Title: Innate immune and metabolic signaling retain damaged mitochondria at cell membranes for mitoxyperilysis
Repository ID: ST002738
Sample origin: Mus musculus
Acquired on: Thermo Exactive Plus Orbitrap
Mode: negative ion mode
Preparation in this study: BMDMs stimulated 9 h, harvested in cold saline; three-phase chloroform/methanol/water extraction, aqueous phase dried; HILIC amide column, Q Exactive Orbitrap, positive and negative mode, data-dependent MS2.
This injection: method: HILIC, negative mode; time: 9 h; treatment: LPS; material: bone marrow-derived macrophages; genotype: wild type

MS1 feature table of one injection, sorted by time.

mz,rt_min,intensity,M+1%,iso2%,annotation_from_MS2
125.9002,5.82,2.3e6,2,-,
80.9166,5.98,1.4e7,-,-,
78.9186,5.98,1.4e7,-,-,
169.8496,5.98,2.2e6,-,-,
167.8516,5.98,1.6e6,-,-,
114.9363,6.23,1.9e6,2,54,
125.8998,6.39,2.4e6,2,-,
125.8998,6.80,2.2e6,-,-,
114.9363,6.84,1.6e6,-,-,
114.9363,7.21,1.4e6,-,-,
182.8248,7.37,1.8e6,-,-,
80.9165,7.41,1.5e8,-,-,
78.9186,7.41,1.5e8,-,-,
169.8496,7.41,6.1e6,1,27,
167.8516,7.41,4.5e6,-,-,
222.7647,7.41,1.9e6,-,-,
277.0174,7.45,1.9e6,14,3,
125.8999,7.65,2.3e6,1,-,
114.9363,7.69,1.8e6,-,-,
129.0554,7.85,5.9e7,7,-,
161.0244,7.93,2.7e6,-,-,
166.0179,7.93,2.2e6,4,3,
122.9758,7.93,2.2e6,-,-,
116.9286,7.96,2.6e6,-,-,
125.9003,7.96,2.0e6,-,-,
353.0490,8.12,5.2e7,21,4,
123.9021,8.20,3.6e6,-,-,
115.0401,8.28,1.7e7,3,-,
117.0557,8.52,2.0e6,5,-,
129.0193,8.56,7.1e8,6,1,
85.0293,8.56,5.7e8,4,-,
92.9279,8.84,6.4e6,-,-,
332.0589,8.84,4.3e6,10,33,C11H15N5O3S [M+Cl]-
94.9250,8.84,3.9e6,-,-,
197.8078,8.84,1.6e6,-,-,
134.8660,8.84,1.4e6,-,-,
202.1084,8.84,1.4e6,9,-,
195.8107,8.84,1.3e6,-,-,
87.0335,8.95,2.2e6,-,-,
734.5366,9.11,1.4e6,47,32,
92.9279,9.23,1.0e7,-,-,
94.9250,9.23,7.3e6,-,-,
172.9913,9.23,1.8e6,7,-,C6H5O4S-
277.0594,9.23,1.3e6,10,32,
192.0489,9.27,1.6e7,8,3,C10H10NOS-
333.0914,9.27,1.3e7,14,4,Penicillin G; C16H18N2O4S [M-H]-
192.0666,9.27,5.1e6,8,-,
289.1014,9.27,2.4e6,13,-,C15H17N2O2S-
369.0681,9.27,1.8e6,15,28,C16H18N2O4S [M+Cl]-
281.0277,9.39,1.8e7,10,1,
131.0349,9.39,5.5e6,-,-,C5H7O4-
147.0299,9.39,1.4e6,5,-,C5H7O5-
861.5546,9.47,3.3e6,55,23,PI 36:2; C45H83O13P [M-H]-
94.9808,9.47,1.2e6,-,-,
186.9779,9.51,4.5e6,-,-,
178.0510,9.63,4.6e6,7,-,
835.5372,9.63,2.2e6,46,12,PI 34:1; C43H81O13P [M-H]-
279.0808,9.67,5.2e6,10,3,
303.1383,9.71,2.0e6,15,-,C13H23N2O4S-
115.0401,9.74,2.6e7,5,-,C5H7O3-
509.2882,9.74,8.6e6,26,4,
117.0558,9.79,6.0e6,2,-,C5H9O3-
128.0177,9.79,4.5e6,-,-,
337.1227,9.79,1.6e6,15,-,C16H21N2O4S-
332.0589,9.94,1.8e6,9,33,
136.8631,9.98,1.8e6,-,-,
134.8947,10.02,3.7e6,-,-,
126.0020,10.02,2.8e6,3,2,
172.0074,10.02,1.6e6,6,-,C6H6NO3S-
277.0595,10.02,1.6e6,11,29,
243.1348,10.02,1.3e6,12,-,
134.8654,10.06,6.8e6,-,-,
190.0544,10.06,5.4e6,5,3,N-acetyl-dl-methionine; C7H13NO3S [M-H]-
92.9280,10.18,7.1e6,-,-,
94.9250,10.18,4.9e6,-,-,
321.0949,10.22,4.4e6,11,6,
204.0433,10.22,1.5e6,7,28,
168.0667,10.26,1.8e7,8,-,pyridoxine; C8H11NO3 [M-H]-
150.0561,10.26,5.2e6,3,-,C8H8NO2-
202.1086,10.38,3.0e6,6,-,
737.5393,10.42,1.2e7,44,29,
761.5853,10.42,3.1e6,46,12,
103.0401,10.46,1.9e6,-,-,
236.0928,10.46,1.3e6,11,-,N-lactoyl-phenylalanine; C12H15NO4 [M-H]-
263.0439,10.59,3.3e6,8,29,
834.5320,10.67,1.5e6,-,-,C46H78NO10P [M-H]-
883.5384,10.75,5.4e6,51,-,
192.0667,10.75,4.8e6,9,-,
885.5537,10.79,1.2e7,50,23,
464.3146,10.79,3.1e6,23,4,C23H47NO6P-
786.5326,10.79,2.6e6,47,-,C42H78NO10P [M-H]-
737.5392,10.83,6.2e6,43,30,
857.5232,10.83,2.3e6,50,-,
60.0167,10.83,1.5e6,-,-,
761.5851,10.83,1.3e6,49,11,
462.2990,10.87,5.7e6,22,-,C23H45NO6P-
861.5543,10.91,9.5e6,51,-,PI 36:2; C45H83O13P [M-H]-
859.5392,10.91,1.6e6,54,-,
436.2835,10.95,1.3e7,23,3,C21H43NO6P-
558.3339,10.95,6.6e6,27,29,
788.5483,10.95,5.9e6,46,12,
760.5173,10.95,4.9e6,42,-,C40H76NO10P [M-H]-
833.5214,10.95,2.5e6,-,-,
835.5368,10.99,5.3e6,48,12,PI 34:1; C43H81O13P [M-H]-
556.3183,10.99,3.0e6,28,28,
530.3014,11.07,1.1e7,26,29,
178.0511,11.07,6.4e6,8,-,
554.3470,11.07,1.7e6,26,-,
480.3094,11.11,1.2e7,26,4,
478.2938,11.15,4.2e6,24,-,
243.1349,11.15,2.2e6,10,-,
181.0508,11.15,2.1e6,8,-,
188.0929,11.19,1.7e6,6,-,
464.3146,11.19,1.7e6,23,-,C23H47NO6P-
452.2783,11.23,4.6e6,21,-,LPE 16:0; C21H44NO7P [M-H]-
462.2990,11.23,2.4e6,23,-,C23H45NO6P-
558.3338,11.27,1.6e6,25,28,
436.2834,11.31,4.8e6,23,-,C21H43NO6P-
621.3065,11.31,1.9e6,28,-,LPI 20:3; C29H51O12P [M-H]-
190.0544,11.40,6.5e6,6,3,N-acetyl-dl-methionine; C7H13NO3S [M-H]-
530.3014,11.40,4.1e6,23,29,
619.2907,11.40,3.9e6,32,-,LPI 20:4; C29H49O12P [M-H]-
597.3049,11.48,5.5e6,29,5,LPI 18:1; C27H51O12P [M-H]-
480.3094,11.48,4.0e6,22,2,
524.2989,11.52,4.2e6,24,4,LPS 18:0; C24H48NO9P [M-H]-
452.2782,11.60,1.4e6,24,-,LPE 16:0; C21H44NO7P [M-H]-
599.3204,11.72,1.8e7,31,6,LPI 18:0; C27H53O12P [M-H]-
277.1557,11.72,2.9e6,-,-,
597.3047,11.80,8.5e6,28,-,LPI 18:1; C27H51O12P [M-H]-
454.1110,11.80,3.4e6,19,6,
171.0080,11.96,5.2e6,4,33,C5H4ClN4O-
571.2892,11.96,2.3e6,26,6,LPI 16:0; C25H49O12P [M-H]-
135.0313,12.00,8.1e7,5,-,
279.0388,12.07,2.3e8,10,34,
243.0621,12.07,4.8e7,9,1,
111.0200,12.07,4.2e6,4,-,
280.0364,12.07,1.3e6,-,-,
117.0194,12.11,4.8e7,4,1,C4H5O4-
172.0616,12.11,1.9e6,6,-,
99.0087,12.11,1.3e6,4,-,
73.0291,12.19,6.9e6,3,-,
302.0661,12.27,4.1e8,11,33,
134.0473,12.27,2.1e7,5,-,
326.1106,12.27,1.0e7,11,-,
221.0123,12.27,9.1e6,5,2,
266.0893,12.27,6.4e6,9,-,
303.0640,12.27,5.2e6,-,-,
364.1069,12.27,2.1e6,16,-,
298.9898,12.27,1.5e6,8,-,
305.0603,12.27,1.5e6,34,4,
281.0542,12.27,1.3e6,9,28,
187.0420,12.35,6.2e6,5,1,
293.0333,12.35,2.0e6,14,-,
162.0422,12.42,3.2e6,4,-,
89.0242,12.50,1.6e8,3,1,
524.2989,12.50,4.1e6,23,4,LPS 18:0; C24H48NO9P [M-H]-
619.2906,12.58,2.5e6,32,-,LPI 20:4; C29H49O12P [M-H]-
151.0262,12.62,3.7e7,6,-,
218.1034,12.70,6.5e7,10,1,pantothenic acid; C9H17NO5 [M-H]-
254.0799,12.70,3.0e6,6,27,C9H17NO5 [M+Cl]-
599.3205,12.74,1.5e7,28,5,LPI 18:0; C27H53O12P [M-H]-
157.0367,12.78,2.6e7,3,-,
597.3049,12.82,5.7e6,29,-,LPI 18:1; C27H51O12P [M-H]-
196.0728,12.86,2.4e6,7,-,
571.2895,12.95,2.2e6,23,-,LPI 16:0; C25H49O12P [M-H]-
277.1556,13.03,1.9e6,14,-,C15H21N2O3-
293.0657,13.03,1.4e6,9,-,
136.8631,13.07,1.3e6,-,-,
164.8392,13.11,3.1e6,-,-,
243.1713,13.42,5.3e6,11,-,C12H23N2O3-
267.0732,13.58,3.9e8,11,1,
135.0311,13.58,5.8e6,-,-,
268.0713,13.58,3.6e6,-,-,
303.0501,13.62,8.4e7,12,33,
694.8800,13.62,1.7e6,82,-,
166.8365,13.62,1.2e6,-,-,
164.8365,13.66,8.2e6,-,-,
174.0458,13.74,1.0e7,5,70,
327.1350,13.74,8.3e6,17,1,
263.1398,13.98,1.5e6,14,-,Valylphenylalanine; C14H20N2O3 [M-H]-
293.1505,14.02,2.3e6,12,-,
136.8631,14.06,2.1e6,-,-,
134.8654,14.10,8.1e6,-,-,
796.9125,14.10,3.3e6,75,-,
236.0787,14.10,1.3e6,9,-,
203.0827,14.18,4.7e6,8,-,Tryptophan; C11H12N2O2 [M-H]-
128.8923,14.18,3.6e6,9,106,
229.1557,14.22,1.0e7,10,-,C11H21N2O3-
146.8669,14.22,3.1e6,-,-,
144.8698,14.22,2.9e6,-,-,
159.8454,14.25,2.7e7,-,-,
164.0718,14.25,2.1e7,8,-,
291.9446,14.25,1.5e6,12,76,
161.8424,14.33,2.8e7,-,-,
830.9614,14.33,1.8e6,96,-,
775.9076,14.37,1.2e7,76,-,
168.8322,14.37,8.6e6,-,-,
132.8679,14.37,8.3e6,-,-,
164.8376,14.41,1.2e8,-,-,
166.8353,14.41,3.8e7,-,-,
163.8396,14.41,1.4e7,-,-,
130.0874,14.41,9.1e6,5,-,C6H12NO2-
165.8370,14.41,2.5e6,-,-,
256.0592,14.41,2.5e6,11,24,
817.9536,14.41,1.5e6,84,-,
257.9603,14.41,1.3e6,2,56,
263.0970,14.45,1.9e6,13,-,
278.0548,14.49,7.4e6,7,28,
108.9020,14.64,1.1e8,-,-,
110.8991,14.64,8.7e7,-,-,
112.8964,14.64,1.8e7,-,-,
332.6969,14.64,1.4e7,-,-,
258.7641,14.64,1.2e7,-,-,
334.6941,14.64,1.1e7,-,-,
256.7670,14.64,7.7e6,-,-,
184.8317,14.64,7.7e6,-,-,
182.8345,14.64,7.4e6,-,-,
330.6997,14.64,6.8e6,-,-,
260.7612,14.64,6.8e6,-,-,
336.6913,14.64,4.5e6,-,-,
408.6267,14.64,3.4e6,-,-,
406.6294,14.64,3.4e6,-,-,
482.5590,14.64,3.2e6,-,-,
480.5617,14.64,3.0e6,-,-,
484.5563,14.64,2.7e6,-,-,
556.4924,14.64,2.5e6,-,-,
558.4896,14.64,2.3e6,-,-,
410.6239,14.64,2.1e6,-,-,
186.8288,14.64,2.1e6,-,-,
554.4952,14.64,1.7e6,-,-,
404.6322,14.64,1.5e6,-,-,
632.4231,14.64,1.4e6,-,-,
630.4260,14.64,1.4e6,-,-,
130.0874,14.76,5.6e6,3,-,C6H12NO2-
256.0592,14.76,3.0e6,8,29,
215.0328,14.76,1.9e6,5,33,
775.9079,14.76,1.4e6,87,-,
162.8397,14.80,2.7e8,-,-,
160.8423,14.80,2.4e8,-,-,
164.8373,14.80,1.3e8,-,-,
166.8352,14.80,3.6e7,-,-,
158.8470,14.80,1.5e7,-,-,
168.8322,14.80,8.2e6,-,-,
166.0179,14.80,1.8e6,-,-,
282.0843,14.84,5.5e6,10,-,
318.0611,14.84,3.5e6,9,34,
75.0084,14.84,1.6e6,-,-,
61.9879,14.84,1.4e6,-,-,
454.1111,14.84,1.3e6,-,-,
618.5515,14.92,3.8e6,48,89,
382.7212,14.92,2.5e6,-,-,
676.5112,14.92,2.5e6,36,-,
498.6380,14.92,2.4e6,-,-,
622.5456,14.92,1.9e6,-,-,
590.5690,14.92,1.4e6,-,-,
589.5709,14.92,1.4e6,-,-,
738.4632,14.92,1.3e6,24,-,
150.8867,14.95,3.8e7,-,-,
154.8809,14.95,1.2e7,-,-,
324.7626,14.95,1.0e7,-,-,
502.6321,14.95,8.7e6,9,78,
560.5918,14.95,8.5e6,6,86,
500.6351,14.95,6.9e6,10,-,
558.5948,14.95,5.8e6,5,-,
564.5858,14.95,3.7e6,-,-,
794.4261,14.95,3.3e6,18,94,
678.5083,14.95,2.8e6,28,66,
792.4292,14.95,2.6e6,26,-,
506.6262,14.95,2.6e6,-,-,
649.5275,14.95,1.8e6,-,-,
616.5544,14.95,1.7e6,57,-,
556.5977,14.95,1.7e6,-,-,
566.5828,14.95,1.6e6,-,-,
798.4201,14.95,1.6e6,10,44,
736.4663,14.95,1.4e6,-,-,
332.7507,14.99,1.4e6,-,-,
648.5290,15.03,2.2e6,-,-,
650.5261,15.03,1.4e6,66,35,
647.5305,15.11,1.6e6,-,-,
268.8008,15.14,1.0e8,-,-,
270.7978,15.14,6.6e7,-,-,
266.8038,15.14,6.5e7,-,-,
272.7949,15.14,2.1e7,-,-,
326.7597,15.14,2.0e7,-,-,
328.7567,15.14,1.6e7,-,-,
330.7537,15.14,6.4e6,-,-,
386.7153,15.14,5.9e6,-,-,
388.7123,15.14,3.2e6,-,-,
274.7918,15.14,2.9e6,-,-,
92.9280,15.18,2.9e8,-,-,
94.9250,15.18,2.0e8,-,-,
152.8838,15.18,3.7e7,-,-,
96.9221,15.18,3.4e7,-,-,
210.8424,15.18,2.5e7,-,-,
208.8453,15.18,2.0e7,-,-,
184.8866,15.18,1.6e7,1,60,
212.8395,15.18,1.2e7,-,-,
466.7212,15.18,5.4e6,-,-,
468.7182,15.18,4.5e6,-,-,
584.6360,15.18,4.5e6,-,-,
526.6764,15.18,3.8e6,-,-,
524.6793,15.18,3.8e6,-,-,
582.6389,15.18,3.6e6,-,-,
586.6330,15.18,3.3e6,-,-,
528.6733,15.18,2.4e6,-,-,
470.7153,15.18,2.2e6,-,-,
214.8365,15.18,2.1e6,-,-,
588.6300,15.18,1.9e6,-,-,
406.7657,15.18,1.9e6,-,-,
642.5956,15.18,1.7e6,-,-,
700.5554,15.18,1.6e6,-,-,
644.5927,15.18,1.6e6,-,-,
818.4702,15.18,1.6e6,-,-,
702.5524,15.18,1.5e6,-,-,
580.6420,15.18,1.3e6,-,-,
660.5512,15.18,1.3e6,-,-,
292.8454,15.22,4.4e7,-,-,
290.8484,15.22,3.6e7,-,-,
128.0354,15.22,2.3e7,4,-,C5H6NO3-
294.8425,15.22,2.3e7,-,-,
185.9940,15.22,1.7e7,-,-,
208.9310,15.22,1.2e7,-,-,
350.8042,15.22,1.1e7,-,-,
352.8012,15.22,7.1e6,-,-,
348.8071,15.22,6.4e6,-,-,
187.9911,15.22,4.6e6,-,-,
232.9753,15.22,4.3e6,5,-,
296.8394,15.22,3.8e6,-,-,
408.7627,15.22,3.3e6,-,-,
210.9280,15.22,3.0e6,-,-,
410.7596,15.22,2.8e6,-,-,
354.7981,15.22,2.5e6,-,-,
464.7241,15.22,2.3e6,-,-,
278.8295,15.22,1.5e6,-,-,
412.7568,15.22,1.4e6,-,-,
664.6431,15.22,1.3e6,-,-,
668.6367,15.22,1.3e6,-,-,
116.9726,15.25,1.1e8,2,36,
314.8929,15.25,3.2e7,-,-,
316.8900,15.25,3.1e7,3,30,
234.8868,15.25,1.6e7,-,-,
232.8897,15.25,1.6e7,-,-,
256.9342,15.25,1.5e7,4,63,
374.8487,15.25,1.4e7,-,-,
396.8960,15.25,1.1e7,-,-,
372.8516,15.25,1.1e7,-,-,
398.8931,15.25,1.1e7,-,-,
174.9312,15.25,9.7e6,-,-,
210.0385,15.25,7.8e6,7,-,
376.8457,15.25,6.7e6,-,-,
176.9282,15.25,6.0e6,-,-,
514.8097,15.25,4.4e6,-,-,
236.8837,15.25,4.3e6,-,-,
400.8901,15.25,3.5e6,-,-,
480.8958,15.25,3.1e6,-,-,
478.8987,15.25,3.0e6,-,-,
102.9568,15.25,2.5e6,-,-,
458.8486,15.25,2.0e6,-,-,
300.8770,15.25,1.3e6,-,-,
260.9280,15.25,1.3e6,-,-,
280.9786,15.29,4.1e7,5,33,
338.9374,15.29,2.2e7,6,63,
198.9757,15.29,1.9e7,3,26,
420.9404,15.29,1.7e7,6,60,
502.9431,15.29,8.3e6,-,-,
127.0014,15.29,6.5e6,-,-,
584.9468,15.29,6.5e6,-,-,
504.9400,15.29,5.7e6,-,-,
215.0329,15.29,4.4e6,6,29,
586.9437,15.29,4.0e6,-,-,
230.0468,15.29,2.1e6,-,-,
342.9313,15.29,2.0e6,-,-,
642.9065,15.29,1.9e6,-,-,
171.0277,15.29,1.8e6,-,-,
348.9661,15.29,1.7e6,-,-,
724.9106,15.29,1.7e6,-,-,
430.9691,15.29,1.7e6,-,-,
424.9346,15.29,1.4e6,-,-,
362.9819,15.33,5.9e7,7,32,
444.9849,15.33,3.9e7,10,29,
526.9874,15.33,2.3e7,-,-,
528.9842,15.33,6.5e6,12,-,
291.0073,15.33,3.0e6,-,-,
132.8679,15.33,2.5e6,-,-,
134.8649,15.33,1.4e6,-,-,
209.0044,15.33,1.3e6,-,-,
608.9912,15.36,1.6e7,15,32,
690.9968,15.36,1.3e7,15,26,
123.9021,15.36,3.6e6,-,-,
537.0160,15.36,2.5e6,15,-,
125.9003,15.36,1.7e6,-,-,
773.0008,15.40,5.4e6,23,27,
373.0107,15.40,3.6e6,9,-,
855.0048,15.40,3.4e6,35,34,
455.0135,15.40,3.0e6,12,-,
478.9844,15.40,2.8e6,15,25,
60.0167,15.44,1.6e6,-,-,
701.0253,15.44,1.3e6,-,-,
187.1089,15.48,1.4e6,-,-,
217.1194,15.52,4.5e6,7,-,
